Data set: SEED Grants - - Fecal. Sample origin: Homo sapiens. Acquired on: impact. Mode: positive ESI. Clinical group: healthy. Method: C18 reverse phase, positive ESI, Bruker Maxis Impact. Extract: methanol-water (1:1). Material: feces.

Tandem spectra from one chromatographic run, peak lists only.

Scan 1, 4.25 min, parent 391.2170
mz,intensity
127.0779,3
149.0616,3
233.0802,4
235.1017,4
247.0910,3
251.1315,19
252.1342,4
329.1901,3
373.2060,10
374.2127,3
375.2204,5
389.2022,24
389.2593,19
391.2177,100

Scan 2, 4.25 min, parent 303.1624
mz,intensity
105.0356,6
119.0867,6
123.0813,6
137.0621,6
147.0829,11
149.0137,6
180.1043,11
187.0666,6
199.0744,7
215.0306,9
217.0758,12
277.1052,6
301.2049,7
303.1639,100

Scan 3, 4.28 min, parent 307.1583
mz,intensity
123.0853,13
135.0827,20
149.0983,16
151.1213,12
161.0996,11
197.0171,11
217.0791,15
245.0728,11
262.2223,23
290.2180,100
291.2191,25
305.1778,33
305.2269,41
307.1593,68

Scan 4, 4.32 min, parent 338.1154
mz,intensity
93.0726,2
123.0826,3
167.0747,5
197.0168,4
215.0280,3
217.0811,2
258.9695,2
273.1068,7
291.1170,4
294.9271,3
320.2371,2
335.1913,43
336.1947,100
338.1157,12

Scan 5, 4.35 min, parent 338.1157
mz,intensity
165.1420,16
167.0718,10
215.0269,10
217.0780,5
227.0657,5
245.0775,6
255.0966,17
267.0980,6
273.1073,21
291.1183,22
312.9365,6
335.1898,56
336.1942,100
338.1158,25

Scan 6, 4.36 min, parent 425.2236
mz,intensity
209.0819,8
210.0852,4
227.1327,5
245.1416,5
265.1138,3
273.1110,4
291.1172,5
351.2190,4
422.2347,5
422.2660,6
423.2062,19
423.2431,26
423.2827,12
425.2236,100

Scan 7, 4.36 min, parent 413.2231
mz,intensity
107.0890,5
149.0992,8
197.0835,9
231.0610,5
245.0773,5
273.1032,5
291.1200,11
351.1521,15
367.1855,6
410.2665,6
411.1703,11
411.2105,11
411.2518,14
413.2243,100

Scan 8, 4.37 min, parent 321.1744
mz,intensity
105.0359,11
107.0891,11
133.1024,9
179.0062,12
197.0149,17
215.0285,30
215.0643,9
231.0567,9
245.0757,9
257.1290,10
273.1017,13
319.1549,25
319.1938,24
321.1753,100

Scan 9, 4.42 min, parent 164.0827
mz,intensity
77.0409,17
84.9613,12
95.0509,34
96.0549,4
105.0367,100
106.0375,14
115.0550,3
137.0148,6

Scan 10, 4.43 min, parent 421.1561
mz,intensity
107.0893,1
121.1031,2
149.1355,1
159.1213,1
215.0280,1
229.0730,2
261.1148,3
269.1809,3
333.0991,1
335.1912,3
401.2287,1
419.2135,12
419.2496,31
421.1565,100

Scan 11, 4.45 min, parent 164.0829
mz,intensity
77.0405,26
79.0579,5
84.9623,7
95.0507,23
105.0366,100
106.0409,12
141.0276,6
145.0206,4

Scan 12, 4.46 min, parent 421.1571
mz,intensity
93.0722,1
105.0367,1
123.0433,1
133.1048,1
149.0633,1
159.1195,1
229.0746,1
261.1143,3
269.1816,3
287.1278,1
335.1884,2
403.2273,1
419.2505,20
421.1568,100

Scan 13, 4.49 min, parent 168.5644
mz,intensity
56.9660,7
77.0404,22
84.9607,35
95.0516,25
102.9704,7
105.0397,100
106.0419,6
112.9946,13
115.0087,15
131.0052,9
133.0204,23
149.0159,7
151.0312,20
167.0254,7

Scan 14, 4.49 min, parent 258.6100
mz,intensity
77.0407,5
105.0363,78
106.0396,7
133.0208,6
160.9950,21
163.0799,22
179.0059,42
197.0173,68
198.0213,6
211.0333,6
215.0283,100
216.0320,9
229.0445,7
233.0384,5

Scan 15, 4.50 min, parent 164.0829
mz,intensity
77.0407,17
78.0430,2
95.0512,26
105.0371,100
106.0400,8

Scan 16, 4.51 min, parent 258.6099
mz,intensity
105.0363,83
106.0395,8
133.0215,6
160.9953,21
163.0800,25
179.0063,45
193.0233,5
197.0175,77
198.0207,7
211.0345,8
215.0280,100
216.0314,9
229.0448,7
233.0394,6

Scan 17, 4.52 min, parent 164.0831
mz,intensity
77.0404,17
95.0514,27
96.0547,2
105.0373,100
106.0412,11

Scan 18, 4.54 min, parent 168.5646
mz,intensity
56.9646,6
77.0405,30
84.9623,30
95.0511,34
96.9983,7
102.9719,10
105.0365,100
106.0411,11
112.9940,14
115.0093,15
131.0051,11
133.0212,22
149.0155,5
151.0347,7

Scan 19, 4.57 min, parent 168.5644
mz,intensity
77.0413,23
84.9620,17
95.0509,31
102.9717,5
105.0372,100
112.9940,28
115.0089,15
131.0033,21
133.0209,20
146.9993,5
149.0171,16
151.0324,9
160.9952,6
167.0275,11

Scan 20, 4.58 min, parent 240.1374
mz,intensity
77.0408,4
95.0514,5
105.0361,100
106.0396,11
123.0476,2
163.0798,24
164.0827,4

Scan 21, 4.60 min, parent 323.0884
mz,intensity
105.0364,2
160.9953,17
179.0065,35
180.0105,3
197.0174,62
198.0204,4
215.0280,100
216.0321,5
233.0390,5
261.1144,2
295.0921,7
313.1040,5

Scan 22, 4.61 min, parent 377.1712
mz,intensity
105.0361,38
149.0637,20
160.9953,11
179.0061,26
191.0639,10
197.0177,55
197.0880,23
206.0927,14
209.0746,13
215.0289,90
258.1083,100
295.0935,59
313.1040,29
375.1881,12

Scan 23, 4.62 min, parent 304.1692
mz,intensity
105.0365,32
160.9959,16
179.0063,39
191.0646,14
197.0178,69
213.0860,13
215.0289,100
231.0958,32
247.0919,22
251.1026,18
269.1126,63
271.1280,14
287.1244,81
295.0912,14

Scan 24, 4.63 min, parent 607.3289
mz,intensity
261.1169,4
262.1201,3
269.1136,6
287.1246,9
351.1942,9
365.1450,4
366.1467,8
367.2170,3
369.2035,36
370.2072,8
387.2150,100
388.2189,20
389.2177,3
607.3273,8

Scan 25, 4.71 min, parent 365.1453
mz,intensity
123.0437,10
149.0996,9
201.0842,12
215.0290,12
217.0827,12
219.0967,14
223.1025,9
237.1054,35
247.0908,16
251.1317,16
275.2089,8
363.1873,30
363.2224,75
365.1458,100

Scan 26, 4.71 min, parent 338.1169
mz,intensity
95.0883,22
105.0357,44
137.1010,23
145.0217,18
179.0044,29
215.0291,69
217.0825,22
290.2174,20
294.9246,19
318.2457,26
336.1973,45
336.2335,28
336.2531,35
338.1185,100

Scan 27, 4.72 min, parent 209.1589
mz,intensity
77.0394,6
84.9620,7
95.0517,16
105.0360,100
133.1026,5
138.9673,6
141.0247,4
149.0631,49
156.9789,6
169.0806,6
174.9895,27
175.0298,5
184.9732,10
193.0800,5

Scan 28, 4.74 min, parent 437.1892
mz,intensity
175.1167,5
227.1344,2
228.1384,2
235.1394,9
317.1455,3
377.1667,8
417.2713,3
434.2643,2
435.1732,100
435.2483,16
435.2820,21
437.1833,5

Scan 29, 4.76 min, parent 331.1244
mz,intensity
95.0850,6
105.0362,31
107.0883,7
125.0998,6
149.0640,70
150.0673,9
177.0936,24
229.0821,8
245.0767,13
247.0911,11
263.0884,17
291.1190,7
301.1329,6
331.1245,100

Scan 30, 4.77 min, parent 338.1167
mz,intensity
105.0357,41
175.1159,19
197.0160,34
215.0293,34
227.0656,37
245.0762,50
263.0879,34
273.1147,20
291.1259,22
319.1115,19
336.1970,35
336.2312,32
336.2638,25
338.1168,100

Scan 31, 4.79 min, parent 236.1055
mz,intensity
97.1049,12
105.0368,71
153.0269,22
163.0796,13
171.0376,38
183.0368,17
189.0485,74
199.0698,16
201.0484,23
207.0592,25
209.0530,32
215.0281,17
215.0641,14
227.0653,100

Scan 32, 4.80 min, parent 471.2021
mz,intensity
227.0645,26
227.1337,8
233.0843,11
245.0764,76
246.0786,9
259.0954,9
261.1166,35
263.0869,82
264.0914,9
283.0929,12
301.1041,75
302.1086,11
319.1146,31
471.2023,100

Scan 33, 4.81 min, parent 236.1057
mz,intensity
105.0367,36
131.0047,14
153.0267,20
171.0373,42
183.0384,15
189.0488,89
193.0432,15
197.0557,11
201.0486,24
207.0603,19
209.0543,39
215.0666,11
217.0795,12
227.0650,100

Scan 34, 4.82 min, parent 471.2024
mz,intensity
227.0652,24
227.1346,7
233.0847,10
245.0760,71
261.1171,33
263.0872,92
264.0908,10
281.0985,6
283.0940,16
301.1042,80
302.1064,11
319.1149,30
429.2705,10
471.2022,100

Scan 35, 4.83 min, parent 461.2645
mz,intensity
119.0889,27
157.1051,24
171.1217,48
197.1381,33
203.1118,31
233.0836,25
243.1453,30
261.1158,34
273.1921,40
303.1676,42
458.2524,30
459.2449,64
459.2798,37
461.2617,100

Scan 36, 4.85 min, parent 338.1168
mz,intensity
93.0715,17
107.0883,23
121.1046,19
153.0961,20
179.0052,22
197.0167,21
227.0652,25
245.0766,37
263.0884,34
277.1888,18
336.1908,27
336.2259,24
336.2667,20
338.1169,100

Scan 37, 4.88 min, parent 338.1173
mz,intensity
105.0379,20
107.0887,16
197.0169,16
215.0288,21
245.0773,28
267.0593,20
271.1302,22
285.1111,25
291.1646,16
318.2496,19
335.1919,18
336.1927,44
336.2296,24
338.1169,100

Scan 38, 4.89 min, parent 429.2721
mz,intensity
125.1004,2
227.1299,4
229.0802,4
245.0752,3
245.1444,2
247.0921,12
261.1125,3
263.0892,3
267.0956,5
285.1086,8
387.2130,3
426.2720,2
427.2675,9
429.2729,100

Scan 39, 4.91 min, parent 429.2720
mz,intensity
217.0805,11
227.1341,11
229.0811,31
247.0919,92
259.0925,12
267.0971,22
285.1091,100
286.1108,17
303.1165,17
367.1852,14
385.2008,16
387.2164,28
427.2718,37
429.2735,68

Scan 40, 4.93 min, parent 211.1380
mz,intensity
77.0406,11
83.0534,4
91.0572,5
93.0734,5
95.0509,9
105.0364,100
105.0710,6
106.0371,8
133.1038,5
139.0163,5
149.0647,47
150.0650,4
169.0185,3
197.0188,4

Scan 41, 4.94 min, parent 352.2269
mz,intensity
91.0559,13
95.0884,13
105.0346,12
135.0849,11
179.0096,11
203.0664,12
215.0294,18
247.0932,19
249.0724,12
259.0918,11
285.0735,10
285.1104,18
350.2121,30
352.2257,100

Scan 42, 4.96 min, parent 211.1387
mz,intensity
77.0403,7
79.0573,6
83.0510,5
84.9620,9
91.0597,4
95.0513,18
95.0868,5
105.0364,100
106.0389,9
107.0869,4
149.0639,59
150.0698,4
174.9890,4
197.0166,3

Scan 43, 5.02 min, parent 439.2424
mz,intensity
125.0990,6
149.0638,5
197.0164,7
215.0281,9
233.0862,20
247.0949,7
249.1539,7
267.0615,6
367.1893,6
436.2871,100
437.1926,7
437.2624,53
437.2896,55
439.2434,75

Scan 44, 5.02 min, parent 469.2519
mz,intensity
133.1035,8
188.1493,5
211.0988,6
225.1169,13
233.0836,35
261.1173,100
262.1186,9
267.1317,9
281.1419,13
369.2039,5
466.2682,11
467.2387,38
467.2712,28
469.2551,77

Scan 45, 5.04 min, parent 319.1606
mz,intensity
105.0363,9
149.0650,9
151.0711,8
197.1200,20
199.0715,6
215.0264,11
217.0839,6
231.0568,6
245.0775,9
247.0883,6
259.0958,7
261.1190,7
317.1798,13
319.1609,100

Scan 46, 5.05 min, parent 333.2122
mz,intensity
105.0363,33
106.0414,7
109.1047,6
147.1230,6
149.0641,100
149.1003,6
150.0666,7
193.1282,14
197.0222,7
215.0272,11
227.0643,7
331.1609,9
331.1985,14
333.2113,54

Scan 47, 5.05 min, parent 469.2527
mz,intensity
125.0980,6
133.0698,6
133.1035,6
225.1174,9
233.0853,43
250.1201,7
261.1168,91
262.1176,11
277.0742,11
381.1037,6
466.2636,13
466.2988,10
467.2733,25
469.2531,100

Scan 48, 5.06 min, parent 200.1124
mz,intensity
80.0519,7
105.0427,4
106.0675,13
107.0759,12
108.0468,11
109.0551,100
140.9637,4
156.9780,5
158.9739,8
174.9845,8
176.9854,14
185.0878,8
194.9982,6
200.1131,37

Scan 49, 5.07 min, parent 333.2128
mz,intensity
105.0359,28
121.0310,60
122.0354,4
149.0639,100
150.0681,11
151.0718,3
165.0599,58
166.0621,4
197.0176,4
215.0289,6
215.1182,4
245.0751,4
331.2022,10
333.2128,30

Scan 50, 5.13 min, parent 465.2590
mz,intensity
105.0363,6
149.0285,4
149.0639,12
233.0844,13
249.1194,9
261.1150,4
267.1652,4
277.0774,7
355.2722,4
381.1099,7
462.2691,4
463.2500,24
463.2759,30
465.2591,100

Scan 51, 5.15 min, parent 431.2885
mz,intensity
119.0887,1
147.1210,1
159.1210,1
199.1539,1
227.1844,1
355.2730,12
356.2778,5
357.2764,2
393.2208,1
411.2289,3
412.2364,1
429.2473,5
429.2672,5
431.2886,100

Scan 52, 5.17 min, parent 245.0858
mz,intensity
81.0723,35
91.0567,38
97.9706,40
105.0724,56
107.0888,39
131.0886,33
145.1048,33
169.0761,41
170.0828,59
183.0919,35
206.1207,40
215.1264,43
224.1322,100
233.1375,30

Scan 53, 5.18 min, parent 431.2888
mz,intensity
133.1054,1
147.1203,1
159.1218,1
161.1365,1
227.1870,1
245.1576,1
355.2733,15
356.2770,6
357.2812,2
393.2183,2
411.2318,4
412.2350,1
429.2439,6
431.2885,100

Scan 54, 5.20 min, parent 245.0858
mz,intensity
81.0712,25
97.9702,26
105.0724,51
107.0885,41
146.1131,23
149.0585,26
159.1226,25
169.0762,24
170.0829,47
203.0650,27
206.1206,39
215.1265,31
224.1322,100
233.1351,24

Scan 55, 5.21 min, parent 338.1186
mz,intensity
105.0727,13
149.0271,20
215.0292,24
227.0670,12
233.1394,13
245.0807,12
258.9668,13
269.0381,23
319.2802,13
335.1941,44
335.2300,18
336.1957,100
336.2346,35
338.1176,66

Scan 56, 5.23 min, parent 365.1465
mz,intensity
93.0736,7
125.1004,6
179.0086,7
197.0179,6
215.0312,9
217.0826,7
225.0500,10
243.0640,10
243.1055,12
245.0756,9
347.2326,6
363.1842,12
363.2220,31
365.1481,100

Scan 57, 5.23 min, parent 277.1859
mz,intensity
91.0573,3
95.0860,3
105.0386,3
189.0516,3
215.0342,5
216.9473,6
217.0802,5
231.0936,3
234.9588,19
236.9568,3
252.9691,7
275.1660,3
275.2851,7
277.1858,100

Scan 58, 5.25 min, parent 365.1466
mz,intensity
105.0363,11
163.0788,7
163.1165,5
197.0173,7
215.0272,12
217.0808,7
225.0449,6
229.0813,6
243.1055,9
245.0790,13
263.0853,15
265.1401,6
363.2240,40
365.1465,100

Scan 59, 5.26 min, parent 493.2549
mz,intensity
125.1005,2
227.1348,4
233.0801,4
245.1492,2
249.1174,3
261.1175,2
289.1077,2
305.1444,2
335.1916,2
465.2689,2
490.2969,4
491.2754,11
491.3120,16
493.2542,100

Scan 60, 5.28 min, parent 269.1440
mz,intensity
79.0568,5
81.0731,6
105.0363,9
123.0463,4
149.0645,4
155.0461,4
197.0168,7
215.0306,11
227.0632,5
235.0814,5
249.1537,26
250.1545,6
267.1653,100
269.1455,5

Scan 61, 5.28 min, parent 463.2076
mz,intensity
107.0888,1
125.1002,2
149.0641,1
233.0846,5
249.1564,1
261.1157,3
261.1481,1
317.1814,2
347.1196,12
348.1240,2
460.2906,1
461.2630,12
461.2991,9
463.2069,100

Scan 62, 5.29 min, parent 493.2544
mz,intensity
125.0982,3
227.1332,2
233.0878,3
249.1168,3
267.1623,2
335.1885,3
413.2479,5
431.2551,6
449.2695,4
467.2798,5
490.2954,4
491.2756,13
491.3097,16
493.2548,100

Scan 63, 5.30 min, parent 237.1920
mz,intensity
77.0413,6
95.0494,8
105.0367,100
105.0724,9
109.0676,6
133.1062,11
149.0133,10
151.1166,7
153.0234,7
163.0780,14
167.0272,7
215.0297,6
227.0665,7
234.9580,11

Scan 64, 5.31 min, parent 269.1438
mz,intensity
79.0561,5
93.0727,6
105.0353,8
105.0709,7
109.1046,8
119.0917,5
125.0629,5
149.0638,8
197.0184,7
215.0306,6
233.0756,6
249.1541,43
250.1577,5
267.1656,100

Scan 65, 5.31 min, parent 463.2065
mz,intensity
125.0998,2
227.1347,2
233.0871,6
243.0906,3
245.1443,2
261.1169,5
263.0926,2
347.0818,2
347.1207,20
348.1227,4
460.2952,1
461.2628,12
461.2995,8
463.2072,100

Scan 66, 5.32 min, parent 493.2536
mz,intensity
107.0881,10
180.1089,9
233.0850,16
261.1106,10
389.2404,9
395.2395,13
413.2487,18
431.2570,32
449.2740,16
467.2802,47
468.2880,11
490.2997,30
490.3647,12
491.3111,100

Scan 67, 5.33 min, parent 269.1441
mz,intensity
79.0564,4
81.0717,5
93.0698,4
105.0388,7
105.0728,7
128.9897,5
149.0638,6
179.0039,4
197.0183,9
215.0287,10
249.1532,17
250.1548,6
267.1648,100
269.1445,4

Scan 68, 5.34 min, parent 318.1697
mz,intensity
105.0360,49
106.0395,11
138.0939,8
149.0638,67
150.0683,43
177.0041,15
180.1068,100
181.1109,26
206.0542,23
207.0606,9
224.0653,37
240.0631,10
242.0770,68
243.0794,10

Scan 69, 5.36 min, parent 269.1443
mz,intensity
79.0557,4
105.0378,11
110.9787,5
121.1042,6
128.9909,7
146.9999,8
149.0548,4
215.0282,7
219.0615,11
237.0734,11
249.1521,20
267.1289,4
267.1649,100
269.1463,25

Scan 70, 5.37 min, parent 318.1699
mz,intensity
105.0371,34
105.0731,9
106.0408,14
149.0643,59
150.0675,35
158.9924,8
162.0983,8
177.0037,11
180.1075,100
181.1127,13
206.0544,18
215.0289,8
224.0667,34
242.0784,45

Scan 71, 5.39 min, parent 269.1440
mz,intensity
105.0483,8
107.0881,6
128.9916,8
146.9997,6
149.0556,5
183.0394,5
197.0186,7
201.0499,7
215.0244,7
219.0595,13
237.0710,7
249.1516,20
267.1651,100
269.1425,20

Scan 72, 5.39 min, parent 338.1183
mz,intensity
120.0842,9
180.1075,100
181.1137,14
197.0188,8
206.0546,23
207.0595,6
215.0266,7
224.0663,23
242.0768,40
294.9283,7
331.1463,6
335.2301,10
336.2321,36
338.1206,23

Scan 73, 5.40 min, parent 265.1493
mz,intensity
84.9619,14
105.0385,16
117.0018,13
144.9941,23
149.0531,20
165.0134,14
183.0383,17
197.0185,16
201.0507,15
215.0274,23
219.0593,58
237.0715,26
249.1550,100
265.1500,62

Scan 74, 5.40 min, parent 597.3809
mz,intensity
180.1074,100
181.1107,9
303.1778,5
305.1935,5
337.1169,5
349.2071,4
351.2237,5
353.2077,6
371.2216,9
409.1938,10
423.2095,4
594.3498,4
595.3603,13
597.3746,25

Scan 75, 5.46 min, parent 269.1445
mz,intensity
81.0717,8
95.0517,4
95.0886,5
105.0377,6
131.0906,5
149.0676,7
189.0526,5
197.0190,4
215.0328,8
217.0793,4
245.1140,4
249.1521,30
250.1539,5
267.1649,100

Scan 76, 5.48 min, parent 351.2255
mz,intensity
95.0859,3
135.0856,3
163.1183,3
215.0676,3
227.0686,3
245.0806,5
247.0943,5
291.2039,19
303.1576,3
313.1824,3
335.1980,18
349.1599,4
349.2117,27
351.2240,100

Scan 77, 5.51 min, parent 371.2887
mz,intensity
105.0346,4
109.1027,4
119.0867,3
125.0993,3
135.1195,3
149.0640,5
163.1136,3
245.0773,4
247.0932,2
335.1983,4
353.2100,5
357.2861,3
369.2728,16
371.2874,100

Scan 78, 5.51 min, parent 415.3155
mz,intensity
133.0676,2
217.0881,2
245.0788,4
247.0910,2
263.0888,4
335.2031,4
353.2112,10
354.2122,3
371.2214,6
389.2327,2
413.2096,3
413.2459,4
413.2997,10
415.3161,100

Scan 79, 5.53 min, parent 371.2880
mz,intensity
105.0356,3
107.0878,3
119.0875,4
147.0492,5
149.0622,4
207.0677,4
245.0775,5
247.0967,4
257.1175,3
263.0849,4
285.1463,3
353.2082,3
369.2724,15
371.2889,100

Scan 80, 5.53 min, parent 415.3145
mz,intensity
95.0888,2
107.0861,1
109.1050,2
245.0764,4
247.0932,2
263.0871,4
335.2012,1
353.2096,4
371.2218,3
373.2439,2
385.2065,1
413.2415,2
413.2997,10
415.3159,100

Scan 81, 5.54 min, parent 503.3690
mz,intensity
125.1017,1
233.0858,4
261.1172,8
262.1234,1
263.0893,1
263.1678,2
265.1501,1
267.1656,2
317.1813,1
399.1624,1
500.2842,2
501.2974,11
501.3514,11
503.3702,100

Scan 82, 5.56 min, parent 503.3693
mz,intensity
125.0999,1
145.1062,1
233.0855,3
245.0790,1
261.1184,8
262.1188,2
263.1711,3
265.1524,2
267.1649,3
279.1650,1
399.1651,2
501.2986,12
501.3507,11
503.3708,100

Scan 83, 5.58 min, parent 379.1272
mz,intensity
95.0527,4
105.0390,4
107.0908,5
121.1042,4
133.1052,5
153.0945,5
207.0641,4
217.0867,4
245.0764,5
359.2295,4
376.2251,4
377.2092,8
377.2428,29
379.1268,100

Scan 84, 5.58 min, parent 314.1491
mz,intensity
83.0889,6
95.0895,5
97.1034,5
105.0369,41
149.0645,100
150.0682,14
189.0484,6
209.0558,4
213.0505,6
227.0661,12
231.0611,14
245.0781,31
249.0737,9
263.0905,14

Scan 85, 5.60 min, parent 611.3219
mz,intensity
197.0863,2
211.1004,5
213.1178,3
227.1351,4
267.1631,2
337.1148,4
365.1466,3
423.2117,19
424.2146,4
437.2274,9
438.2297,3
609.3448,4
609.3761,3
611.3221,100

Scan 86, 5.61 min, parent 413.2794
mz,intensity
107.0886,2
125.0997,1
223.1394,1
233.0879,1
263.0883,1
335.2000,3
351.1652,1
351.1946,1
353.2110,6
354.2133,1
369.2107,2
371.2230,4
411.2593,2
413.2811,100

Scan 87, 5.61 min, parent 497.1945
mz,intensity
149.0642,1
157.0888,1
233.0854,25
234.0901,4
261.1185,5
262.1203,1
263.0883,1
305.1075,1
381.1073,26
382.1114,6
383.1104,1
495.2732,2
495.3052,2
497.1938,100

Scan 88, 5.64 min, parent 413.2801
mz,intensity
95.0887,1
215.1882,1
245.0797,2
247.0950,1
335.2005,1
353.2115,1
355.2708,1
367.1937,1
369.2043,2
371.2118,2
392.7672,1
411.2363,1
411.2867,1
413.2797,100

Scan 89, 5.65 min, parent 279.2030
mz,intensity
79.0579,17
95.0894,18
107.0895,24
109.1038,15
133.1044,17
147.1223,17
161.1382,16
169.0751,15
202.1372,20
215.1274,41
224.1330,60
233.1349,29
251.1234,27
279.2025,100

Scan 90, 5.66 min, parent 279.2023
mz,intensity
81.0721,14
95.0898,12
105.0361,16
107.0883,17
133.1036,12
135.1211,13
203.1051,11
206.1175,11
224.1352,22
233.1368,14
242.1458,11
251.1260,19
277.1846,16
279.2025,100

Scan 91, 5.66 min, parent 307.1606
mz,intensity
97.1039,8
107.0889,10
125.1012,13
153.0279,8
171.0356,11
189.0505,15
199.0723,8
209.0553,9
217.0806,10
227.0670,42
235.0905,10
245.0779,100
263.0886,51
307.1624,9
